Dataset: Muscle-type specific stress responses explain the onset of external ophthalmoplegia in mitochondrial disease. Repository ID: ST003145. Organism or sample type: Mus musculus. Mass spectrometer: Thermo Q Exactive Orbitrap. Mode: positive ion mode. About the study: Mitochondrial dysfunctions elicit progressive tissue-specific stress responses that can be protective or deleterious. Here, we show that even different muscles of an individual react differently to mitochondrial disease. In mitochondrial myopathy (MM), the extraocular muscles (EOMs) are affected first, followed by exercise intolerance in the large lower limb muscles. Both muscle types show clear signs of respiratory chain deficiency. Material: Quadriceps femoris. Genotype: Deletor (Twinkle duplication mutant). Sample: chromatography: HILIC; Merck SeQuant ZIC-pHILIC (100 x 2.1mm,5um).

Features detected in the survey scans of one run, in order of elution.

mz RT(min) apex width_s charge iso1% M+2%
122.027 3.92 1.3e5 11 - - -
130.123 3.96 6.3e5 16 1 10 -
212.103 3.96 5.5e5 16 - - -
211.119 3.98 1.1e6 15 1 10 -
203.035 3.98 2.1e5 9 - - -
162.058 3.98 1.3e5 18 - - -
181.053 4.00 4.1e5 9 - - -
158.081 4.00 1.6e5 46 - - -
117.055 4.00 1.3e5 8 - - -
71.049 4.04 1.3e5 12 - - -
283.140 4.06 1.9e6 14 1 17 -
158.154 4.06 1.4e6 34 1 9 -
102.055 4.06 4.6e5 9 - - -
173.081 4.06 4.0e5 15 - - -
136.022 4.06 3.8e5 64 - - -
217.118 4.06 2.5e5 11 - - -
233.152 4.06 2.0e5 15 - - -
206.081 4.06 1.9e5 12 - - -
297.922 4.06 1.7e5 27 - - -
113.071 4.06 1.4e5 9 - - -
85.028 4.08 3.5e5 7 - - -
149.024 4.08 1.3e5 69 - - -
152.071 4.08 1.2e5 14 - - -
240.102 4.10 2.2e6 13 1 14 -
104.071 4.10 1.4e6 13 - - -
59.061 4.10 1.0e6 28 - - -
273.046 4.10 2.7e5 9 - - -
144.102 4.10 1.5e5 16 - - -
100.112 4.10 1.4e5 22 - - -
313.039 4.10 1.2e5 9 - - -
58.065 4.12 2.3e5 23 - - -
75.055 4.12 1.9e5 19 - - -
212.118 4.12 1.3e5 44 - - -
401.114 4.13 3.6e5 16 - - -
102.091 4.13 2.3e5 42 - - -
376.233 4.13 1.8e5 28 - - -
254.136 4.13 1.8e5 13 - - -
172.097 4.15 2.6e5 25 - - -
416.212 4.15 1.5e5 18 - - -
128.962 4.19 1.3e5 8 - - -
74.060 4.21 4.8e5 20 - - -
110.060 4.21 4.2e5 12 - - -
194.118 4.21 3.6e5 89 - - -
90.091 4.21 1.8e5 61 - - -
423.096 4.21 1.8e5 16 - - -
178.053 4.21 1.8e5 19 - - -
181.064 4.21 1.4e5 14 - - -
69.045 4.23 9.1e5 23 - - -
122.081 4.23 3.3e5 11 - - -
359.104 4.23 2.3e5 36 - - -
175.108 4.23 1.5e5 21 - - -
134.060 4.25 6.0e5 12 1 12 -
151.116 4.25 2.7e5 20 - - -
376.223 4.25 1.7e5 23 - - -
297.974 4.25 1.6e5 9 - - -
244.105 4.25 1.3e5 16 - - -
370.046 4.27 5.2e5 16 1 10 -
286.064 4.27 3.5e5 16 - - -
257.981 4.27 3.3e5 12 - - -
186.113 4.27 2.8e5 16 - - -
311.127 4.27 2.7e5 15 - - -
333.109 4.27 1.8e5 18 - - -
184.097 4.29 1.5e6 16 1 12 -
304.075 4.29 8.2e5 16 1 13 -
246.115 4.29 2.7e5 16 - - -
139.048 4.29 2.3e5 12 - - -
191.049 4.29 1.7e5 18 - - -
326.057 4.29 1.5e5 18 - - -
202.108 4.31 2.6e6 18 1 14 -
264.082 4.31 2.1e6 16 1 10 -
100.039 4.31 2.6e5 14 - - -
432.047 4.31 1.6e5 14 - - -
392.028 4.31 1.4e5 16 - - -
454.028 4.31 1.2e5 15 - - -
358.994 4.33 1.7e5 12 - - -
88.022 4.33 1.4e5 12 - - -
176.092 4.33 1.3e5 16 - - -
134.027 4.35 1.8e6 14 1 5 -
327.008 4.35 1.8e5 72 - - -
191.029 4.37 4.4e5 15 - - -
275.110 4.37 2.2e5 14 - - -
169.047 4.37 1.7e5 14 - - -
253.128 4.37 1.4e5 13 - - -
240.028 4.37 1.3e5 20 - - -
160.133 4.39 2.2e6 15 1 10 -
213.011 4.39 1.4e6 16 1 8 -
86.096 4.39 1.2e6 20 1 5 -
145.142 4.39 9.6e5 20 - - -
132.102 4.39 8.2e5 30 1 10 -
230.139 4.39 7.9e5 18 1 11 -
231.022 4.39 7.3e5 15 - - -
296.994 4.39 6.3e5 15 - - -
318.975 4.39 4.5e5 15 - - -
196.064 4.39 2.9e5 14 - - -
117.066 4.39 2.6e5 14 - - -
380.976 4.39 2.6e5 14 - - -
402.958 4.39 1.9e5 18 - - -
128.071 4.39 1.8e5 50 - - -
379.234 4.39 1.7e5 20 - - -
221.116 4.39 1.5e5 16 - - -
178.981 4.39 1.5e5 9 - - -
464.958 4.39 1.3e5 16 - - -
234.077 4.41 1.3e6 50 1 9 6
156.999 4.41 7.8e5 9 - - -
295.140 4.41 6.3e5 21 1 16 -
194.085 4.41 6.3e5 74 1 17 -
253.004 4.41 4.6e5 16 - - -
128.958 4.41 4.4e5 42 - - -
309.184 4.41 2.5e5 30 - - -
247.115 4.41 2.3e5 11 - - -
336.986 4.41 1.9e5 14 - - -
129.055 4.41 1.5e5 21 - - -
182.081 4.41 1.4e5 12 - - -
182.048 4.41 1.4e5 16 - - -
171.149 4.43 7.3e5 80 - - -
148.074 4.43 3.1e5 8 - - -
161.032 4.43 2.6e5 14 - - -
162.113 4.43 1.9e5 14 - - -
240.143 4.43 1.6e5 54 - - -
168.938 4.43 1.3e5 16 - - -
113.035 4.43 1.3e5 11 - - -
128.949 4.47 6.3e5 26 - - -
193.134 4.47 1.5e5 68 - - -
168.939 4.47 1.2e5 23 - - -
139.050 4.49 1.2e6 12 - - -
190.108 4.49 6.0e5 76 - - -
277.272 4.49 2.5e5 34 - - -
140.034 4.49 2.2e5 11 - - -
183.102 4.49 1.6e5 13 - - -
104.071 4.51 1.9e6 21 1 6 -
90.055 4.51 9.2e5 46 - - -
132.066 4.51 8.9e5 19 - - -
144.066 4.51 3.7e5 37 - - -
176.030 4.51 1.8e5 19 - - -
261.121 4.52 2.3e5 71 - - -
323.122 4.52 1.6e5 19 - - -
257.113 4.54 4.1e5 16 - - -
302.143 4.54 1.6e5 19 - - -
216.022 4.54 1.6e5 16 - - -
351.337 4.54 1.5e5 47 - - -
156.954 4.56 1.5e5 13 - - -
325.089 4.56 1.4e5 13 - - -
258.170 4.58 2.3e6 21 1 14 -
276.269 4.58 1.3e6 39 - - -
269.101 4.58 4.2e5 14 - - -
301.140 4.60 9.7e5 22 - - -
196.947 4.60 1.7e5 12 - - -
128.949 4.62 4.3e5 43 - - -
139.073 4.62 2.8e5 13 - - -
112.039 4.62 2.4e5 8 - - -
255.145 4.64 5.0e5 30 - - -
74.097 4.66 2.5e6 8 - - -
164.092 4.66 1.9e6 21 1 7 -
104.071 4.66 1.2e6 9 - - -
207.113 4.66 4.7e5 18 1 18 -
72.081 4.66 3.7e5 8 - - -
99.055 4.66 2.3e5 9 - - -
258.109 4.70 2.3e5 14 - - -
70.065 4.70 1.5e5 9 - - -
124.112 4.72 1.1e6 13 1 13 -
339.082 4.72 4.8e5 14 - - -
149.092 4.72 2.7e5 13 - - -
209.154 4.72 1.7e5 46 - - -
472.175 4.72 1.4e5 28 - - -
104.071 4.74 1.4e6 7 - - -
317.100 4.74 8.5e5 14 1 20 -
225.132 4.76 1.8e5 71 - - -
187.058 4.78 1.3e6 18 1 9 -
239.139 4.78 1.0e6 81 - - -
182.103 4.78 8.6e5 20 1 11 -
165.076 4.78 6.9e5 20 1 8 -
173.129 4.78 6.1e5 22 1 14 -
184.170 4.78 5.9e5 33 1 14 -
269.124 4.78 3.5e5 26 - - -
217.108 4.78 2.6e5 88 - - -
228.233 4.78 2.6e5 68 - - -
147.065 4.78 2.2e5 18 - - -
178.053 4.78 1.8e5 16 - - -
211.997 4.78 1.8e5 16 - - -
183.014 4.78 1.8e5 12 - - -
251.989 4.78 1.3e5 13 - - -
230.248 4.80 2.6e6 25 1 15 -
342.239 4.80 1.2e6 27 1 19 -
139.043 4.80 7.3e5 12 - - -
212.033 4.80 2.5e5 21 - - -
161.024 4.80 1.3e5 13 - - -
305.190 4.82 3.9e5 14 1 28 -
126.066 4.82 2.3e5 19 - - -
106.972 4.84 2.3e6 23 - - -
89.071 4.84 1.6e5 9 - - -
242.114 4.86 2.4e6 33 1 12 -
137.059 4.86 1.2e6 13 1 6 -
102.091 4.86 2.3e5 33 - - -
119.035 4.86 2.0e5 12 - - -
160.062 4.88 2.5e5 11 - - -
282.191 4.88 1.6e5 25 - - -
136.069 4.90 1.9e5 12 - - -
220.143 4.93 1.7e5 13 - - -
138.055 4.93 1.7e5 14 - - -
146.118 4.95 1.1e6 16 - - -
192.069 4.95 1.1e6 12 1 10 -
111.092 4.95 3.4e5 9 - - -
96.044 4.95 2.9e5 15 - - -
70.065 4.95 2.6e5 14 - - -
214.051 4.95 2.3e5 15 - - -
174.059 4.95 2.2e5 12 - - -
186.076 4.95 1.6e5 14 - - -
132.077 4.97 4.9e5 6 - - -
249.121 4.97 2.8e5 7 - - -
329.005 4.97 1.8e5 76 - - -
290.884 4.97 1.7e5 32 - - -
236.033 4.99 2.1e5 14 - - -
72.081 5.05 6.1e5 9 - - -
114.058 5.05 3.9e5 9 - - -
143.082 5.05 1.6e5 34 - - -
159.065 5.05 1.2e5 10 - - -
95.024 5.07 1.3e5 29 - - -
229.246 5.09 6.5e5 15 - - -
369.959 5.09 4.5e5 15 - - -
229.130 5.09 4.2e5 17 - - -
318.191 5.09 3.4e5 22 - - -
493.959 5.09 2.9e5 12 - - -
58.065 5.09 1.9e5 19 - - -
231.160 5.11 1.9e6 20 - - -
86.071 5.11 1.1e6 9 - - -
303.987 5.11 9.3e5 15 - - -
229.063 5.11 6.3e5 22 - - -
58.065 5.11 4.3e5 22 - - -
177.075 5.11 3.0e5 13 - - -
59.073 5.11 2.9e5 20 - - -
130.159 5.11 2.7e5 49 - - -
196.170 5.11 1.5e5 13 - - -
144.175 5.13 2.4e6 16 - - -
114.062 5.13 2.2e6 16 - - -
249.107 5.13 1.6e6 10 1 12 -
271.089 5.13 7.7e5 9 - - -
229.249 5.13 4.8e5 21 - - -
409.977 5.13 2.7e5 13 - - -
355.071 5.13 2.3e5 10 - - -
168.950 5.13 1.9e5 9 - - -
59.072 5.13 1.6e5 17 - - -
352.198 5.13 1.5e5 14 - - -
114.070 5.15 2.8e6 14 - - -
263.995 5.15 2.0e6 14 - - -
242.012 5.15 1.7e6 14 - - -
210.134 5.15 1.3e6 19 - - -
228.122 5.15 1.3e6 13 - - -
114.072 5.15 9.8e5 13 - - -
114.073 5.15 7.4e5 15 - - -
347.977 5.15 5.8e5 13 - - -
293.071 5.15 5.8e5 9 - - -
199.057 5.15 5.1e5 12 - - -
163.133 5.15 4.0e5 89 - - -
174.004 5.15 1.7e5 5 - - -
60.081 5.15 1.6e5 10 - - -
230.152 5.17 2.7e6 21 - - -
114.070 5.17 1.9e6 15 - - -
116.071 5.17 8.8e5 22 - - -
114.059 5.17 8.1e5 14 - - -
198.023 5.17 7.8e5 13 - - -
325.995 5.17 7.8e5 13 - - -
114.055 5.17 5.6e5 8 - - -
57.288 5.17 4.4e5 20 - - -
95.060 5.17 2.3e5 14 - - -
431.959 5.17 2.3e5 14 - - -
125.083 5.17 1.9e5 10 - - -
277.126 5.17 1.8e5 28 - - -
114.034 5.19 8.6e5 16 - - -
291.129 5.19 2.6e5 20 - - -
323.109 5.19 2.5e5 10 - - -
151.097 5.19 1.8e5 41 - - -
55.018 5.19 1.7e5 8 - - -
228.877 5.19 1.4e5 13 - - -
55.018 5.19 1.3e5 13 - - -
229.143 5.21 2.4e6 21 - - -
141.066 5.21 1.7e6 15 - - -
72.081 5.21 7.5e5 14 - - -
251.137 5.21 6.8e5 21 - - -
70.065 5.21 5.5e5 22 - - -
229.059 5.21 5.2e5 13 - - -
142.086 5.21 3.9e5 38 - - -
206.040 5.21 2.9e5 27 - - -
384.295 5.21 2.8e5 20 - - -
145.178 5.21 2.2e5 19 - - -
232.162 5.21 2.2e5 22 - - -
345.091 5.22 2.6e5 12 - - -
114.080 5.22 2.1e5 15 - - -
229.164 5.24 2.1e6 17 - - -
242.007 5.26 2.0e5 21 - - -
248.238 5.26 2.0e5 15 - - -
141.066 5.28 1.8e6 13 1 8 -
360.195 5.28 6.8e5 29 1 17 -
152.022 5.28 3.7e5 8 - - -
82.053 5.30 2.5e6 33 - - -
106.972 5.30 2.2e6 49 - - -
81.045 5.30 9.8e5 68 - - -
166.073 5.30 9.6e5 12 - - -
181.053 5.30 4.6e5 21 - - -
124.059 5.30 2.0e5 24 - - -
256.059 5.30 1.8e5 14 - - -
306.264 5.30 1.3e5 16 - - -
59.061 5.32 1.0e6 72 - - -
399.997 5.32 6.1e5 20 - - -
421.979 5.32 5.8e5 16 - - -
162.076 5.32 5.7e5 17 - - -
276.181 5.32 5.1e5 17 - - -
86.060 5.32 4.3e5 12 - - -
137.046 5.32 3.7e5 26 - - -
132.077 5.32 2.3e5 15 - - -
114.055 5.32 2.1e5 8 - - -
146.980 5.32 1.9e5 21 - - -
232.129 5.32 1.8e5 16 - - -
101.071 5.32 1.8e5 10 - - -
117.102 5.32 1.6e5 10 - - -
132.066 5.32 1.4e5 14 - - -
130.086 5.34 1.1e6 15 1 11 -
325.154 5.34 3.3e5 7 - - -
180.033 5.34 3.1e5 23 - - -
120.066 5.34 1.7e5 20 - - -
358.893 5.34 1.2e5 9 - - -
316.015 5.36 2.1e6 20 1 11 -
356.007 5.36 1.0e6 17 1 17 -
166.077 5.36 3.3e5 10 - - -
286.140 5.36 2.2e5 14 - - -
144.066 5.36 2.1e5 13 - - -
166.079 5.38 9.1e5 8 - - -
269.125 5.38 3.1e5 15 - - -
483.979 5.38 2.9e5 14 - - -
189.073 5.40 1.7e6 14 1 9 -
149.060 5.40 6.5e5 16 - - -
190.108 5.40 5.9e5 48 - - -
190.086 5.40 4.3e5 17 1 15 -
437.104 5.40 2.9e5 13 - - -
188.165 5.40 2.2e5 10 - - -
226.082 5.40 2.1e5 12 - - -
212.650 5.40 1.9e5 15 - - -
184.118 5.40 1.8e5 10 - - -
194.085 5.42 1.2e6 21 1 11 -
397.111 5.42 1.1e6 13 1 19 -
378.015 5.42 5.0e5 16 - - -
188.068 5.42 2.3e5 8 - - -
93.070 5.42 2.3e5 19 - - -
91.054 5.42 1.9e5 16 - - -
131.049 5.44 5.7e5 19 1 15 -
144.081 5.44 3.9e5 16 - - -
503.075 5.44 2.9e5 10 - - -
481.093 5.44 2.7e5 12 - - -
246.134 5.44 2.7e5 22 - - -
107.049 5.44 1.9e5 19 - - -
235.081 5.44 1.8e5 20 - - -
77.038 5.44 1.7e5 13 - - -
404.218 5.44 1.3e5 9 - - -
121.078 5.44 1.3e5 14 - - -
103.054 5.46 1.1e6 17 - - -
118.065 5.46 6.4e5 16 - - -
266.017 5.46 3.4e5 21 - - -
331.988 5.46 1.4e5 22 - - -
446.219 5.48 1.1e6 8 1 22 -
166.079 5.48 8.5e5 19 - - -
252.125 5.48 8.2e5 30 - - -
167.084 5.48 5.4e5 17 - - -
226.024 5.48 1.7e5 21 - - -
244.118 5.48 1.6e5 12 - - -
386.173 5.48 1.3e5 14 - - -
234.077 5.50 2.0e6 21 - - -
454.120 5.50 6.2e5 14 1 24 -
445.223 5.50 3.1e5 11 - - -
207.113 5.50 3.0e5 14 - - -
264.096 5.50 2.7e5 28 - - -
193.101 5.50 2.6e5 15 - - -
312.026 5.50 1.9e5 18 - - -
326.198 5.50 1.8e5 22 - - -
166.145 5.50 1.8e5 14 - - -
447.182 5.50 1.7e5 9 - - -
166.101 5.50 1.4e5 8 - - -
120.076 5.50 1.3e5 8 - - -
71.049 5.52 1.5e6 5 1 5 -
476.102 5.52 4.3e5 14 1 30 -
250.051 5.52 2.9e5 16 - - -
113.035 5.52 2.7e5 13 - - -
302.160 5.52 2.2e5 12 - - -
251.077 5.52 1.9e5 20 - - -
472.175 5.52 1.5e5 22 - - -
560.083 5.52 1.3e5 15 - - -
101.060 5.54 2.3e6 13 1 4 -
83.049 5.54 1.3e6 14 - - -
120.074 5.54 3.2e5 20 - - -
112.076 5.54 2.8e5 12 - - -
301.140 5.54 2.2e5 21 - - -
75.100 5.54 2.1e5 8 - - -
89.071 5.54 1.6e5 12 - - -
95.024 5.54 1.3e5 28 - - -
298.167 5.55 1.6e6 21 1 14 -
297.171 5.55 4.7e5 18 1 18 45
351.041 5.55 2.6e5 16 - - -
243.111 5.55 1.5e5 15 - - -
368.106 5.57 4.1e5 13 1 16 -
457.006 5.57 3.5e5 16 1 15 -
319.096 5.57 2.1e5 21 - - -
326.997 5.57 1.6e5 11 - - -
